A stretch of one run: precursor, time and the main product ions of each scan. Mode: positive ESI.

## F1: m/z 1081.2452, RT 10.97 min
peak, peak_mz, int %
1, 223.0623, 26
2, 225.0638, 7
3, 299.0655, 24
4, 300.0596, 10
5, 301.0638, 8
6, 355.0687, 40
7, 356.0658, 21
8, 357.0667, 22
9, 358.0713, 8
10, 359.0653, 9
11, 361.0236, 8
12, 371.1023, 11
13, 372.1042, 7
14, 373.0999, 23
15, 376.0828, 6
16, 429.0866, 21
17, 430.0928, 13
18, 431.0901, 30
19, 432.0905, 12
20, 433.0912, 6
21, 1079.2417, 100
22, 1081.2451, 72

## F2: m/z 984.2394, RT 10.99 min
peak, peak_mz, int %
1, 225.0392, 27
2, 281.0482, 27
3, 297.0866, 27
4, 299.0591, 57
5, 355.0734, 83
6, 356.0673, 44
7, 357.0659, 34
8, 359.0271, 100
9, 371.0992, 38
10, 400.9891, 25
11, 415.0479, 31
12, 416.0405, 27
13, 429.0863, 37
14, 475.0036, 84
15, 476.0008, 23
16, 477.0008, 36
17, 489.0603, 27
18, 490.0522, 26
19, 549.0275, 23
20, 563.0747, 39
21, 565.0705, 29
22, 929.2371, 42

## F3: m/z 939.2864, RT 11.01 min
peak, peak_mz, int %
1, 237.0774, 62
2, 238.0811, 23
3, 281.0544, 11
4, 285.0072, 14
5, 286.0062, 10
6, 297.0929, 13
7, 299.0610, 25
8, 300.0660, 12
9, 355.0706, 100
10, 356.0670, 31
11, 357.0696, 12
12, 359.0260, 28
13, 371.1075, 26
14, 373.1007, 13
15, 429.0898, 42
16, 430.0953, 14
17, 432.0913, 21
18, 877.7326, 33
19, 878.7376, 29
20, 879.7307, 27
21, 881.7677, 47
22, 882.7687, 23

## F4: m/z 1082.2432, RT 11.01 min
peak, peak_mz, int %
1, 223.0658, 23
2, 237.0746, 11
3, 283.0253, 11
4, 299.0609, 19
5, 355.0675, 16
6, 356.0719, 12
7, 357.0753, 11
8, 358.0871, 11
9, 359.0294, 18
10, 371.1128, 15
11, 373.0932, 10
12, 429.0860, 14
13, 430.0815, 12
14, 430.1252, 13
15, 431.0894, 16
16, 432.0824, 29
17, 445.1187, 10
18, 553.9889, 10
19, 1079.2412, 73
20, 1080.2417, 100
21, 1080.3556, 11
22, 1080.7128, 10

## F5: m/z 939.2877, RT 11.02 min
peak, peak_mz, int %
1, 223.0621, 28
2, 237.0791, 70
3, 238.0786, 15
4, 286.0068, 22
5, 299.0587, 61
6, 300.0660, 25
7, 341.0149, 50
8, 355.0730, 100
9, 356.0677, 55
10, 359.0272, 48
11, 360.0312, 16
12, 361.0291, 18
13, 371.0960, 37
14, 429.0896, 49
15, 430.0831, 29
16, 431.0912, 17
17, 877.7244, 40
18, 878.7335, 63
19, 879.7430, 18
20, 881.7609, 36
21, 882.7630, 34
22, 883.7610, 15

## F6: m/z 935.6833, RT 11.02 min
peak, peak_mz, int %
1, 223.0635, 11
2, 237.0752, 19
3, 238.0815, 13
4, 297.2814, 10
5, 299.0578, 11
6, 304.2390, 13
7, 355.0699, 100
8, 371.0977, 23
9, 372.0963, 14
10, 390.2682, 12
11, 429.0979, 29
12, 485.3038, 10
13, 621.4797, 18
14, 621.5122, 13
15, 876.6789, 11
16, 877.7243, 94
17, 878.7277, 74
18, 879.7681, 12
19, 881.7630, 44
20, 931.2336, 33
21, 932.2131, 35
22, 933.2129, 31

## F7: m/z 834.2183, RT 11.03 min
peak, peak_mz, int %
1, 223.0658, 21
2, 224.0698, 8
3, 266.9993, 9
4, 281.0491, 20
5, 285.0107, 25
6, 299.0632, 29
7, 300.0621, 10
8, 301.0581, 8
9, 341.0127, 13
10, 355.0698, 100
11, 356.0729, 23
12, 357.0639, 15
13, 358.0663, 8
14, 359.0286, 31
15, 360.0293, 15
16, 371.1049, 28
17, 429.0902, 22
18, 431.0796, 11
19, 447.1057, 7
20, 579.3563, 11
21, 705.4946, 9
22, 808.0405, 7

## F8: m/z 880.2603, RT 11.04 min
peak, peak_mz, int %
1, 214.1332, 15
2, 237.0771, 100
3, 238.0795, 48
4, 239.0926, 16
5, 253.0712, 46
6, 297.0825, 30
7, 299.0586, 40
8, 355.0713, 80
9, 356.0423, 12
10, 356.0650, 16
11, 357.0598, 13
12, 359.1642, 16
13, 361.0125, 13
14, 398.3929, 13
15, 432.0949, 15
16, 600.4936, 13
17, 601.5203, 13
18, 603.5244, 13
19, 620.5311, 17
20, 877.6215, 12
21, 877.7033, 15
22, 878.7285, 19

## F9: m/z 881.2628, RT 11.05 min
peak, peak_mz, int %
1, 225.0395, 16
2, 237.0816, 100
3, 239.0778, 19
4, 240.0587, 18
5, 243.2089, 17
6, 253.0786, 22
7, 299.0715, 14
8, 303.0128, 16
9, 313.0789, 13
10, 323.1942, 14
11, 337.2867, 14
12, 355.0668, 50
13, 373.0932, 12
14, 415.0447, 14
15, 416.0429, 16
16, 429.0833, 24
17, 431.0905, 30
18, 474.9969, 12
19, 630.3586, 17
20, 877.7158, 47
21, 878.7272, 31
22, 879.7123, 16

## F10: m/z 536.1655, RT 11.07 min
peak, peak_mz, int %
1, 177.1433, 12
2, 223.0604, 9
3, 281.0534, 31
4, 281.3019, 8
5, 282.0641, 11
6, 282.2807, 14
7, 283.0124, 8
8, 283.2622, 12
9, 284.0304, 7
10, 299.0626, 100
11, 300.0621, 25
12, 300.3086, 11
13, 301.0549, 16
14, 328.9522, 10
15, 344.9821, 9
16, 356.0786, 7
17, 359.0357, 10
18, 372.1804, 9
19, 377.1339, 10
20, 415.0381, 11
21, 416.0342, 8
22, 534.3347, 11

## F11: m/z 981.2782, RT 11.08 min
peak, peak_mz, int %
1, 221.0888, 24
2, 225.0437, 30
3, 239.0920, 33
4, 281.0480, 26
5, 295.1059, 28
6, 299.0626, 49
7, 300.0636, 17
8, 301.0745, 18
9, 303.0182, 16
10, 341.0186, 60
11, 355.0673, 91
12, 356.0765, 24
13, 359.0267, 60
14, 360.0248, 34
15, 415.0437, 35
16, 418.9935, 25
17, 429.0845, 100
18, 430.0931, 16
19, 431.0819, 27
20, 474.9996, 22
21, 489.0496, 23
22, 490.0522, 29

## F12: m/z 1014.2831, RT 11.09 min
peak, peak_mz, int %
1, 223.0591, 11
2, 237.0799, 76
3, 238.0830, 37
4, 285.0088, 13
5, 299.0642, 35
6, 300.0640, 10
7, 339.1164, 13
8, 341.0233, 12
9, 355.0700, 100
10, 356.0678, 33
11, 357.0715, 10
12, 359.0300, 20
13, 360.0399, 9
14, 371.0993, 38
15, 372.1014, 21
16, 415.0422, 19
17, 429.0884, 52
18, 431.0826, 18
19, 445.1208, 20
20, 446.1237, 9
21, 564.8383, 10
22, 599.5036, 11

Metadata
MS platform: maXis
Sample: method: C18 reversed phase, ESI, maXis Q-TOF; run type: blank
Project: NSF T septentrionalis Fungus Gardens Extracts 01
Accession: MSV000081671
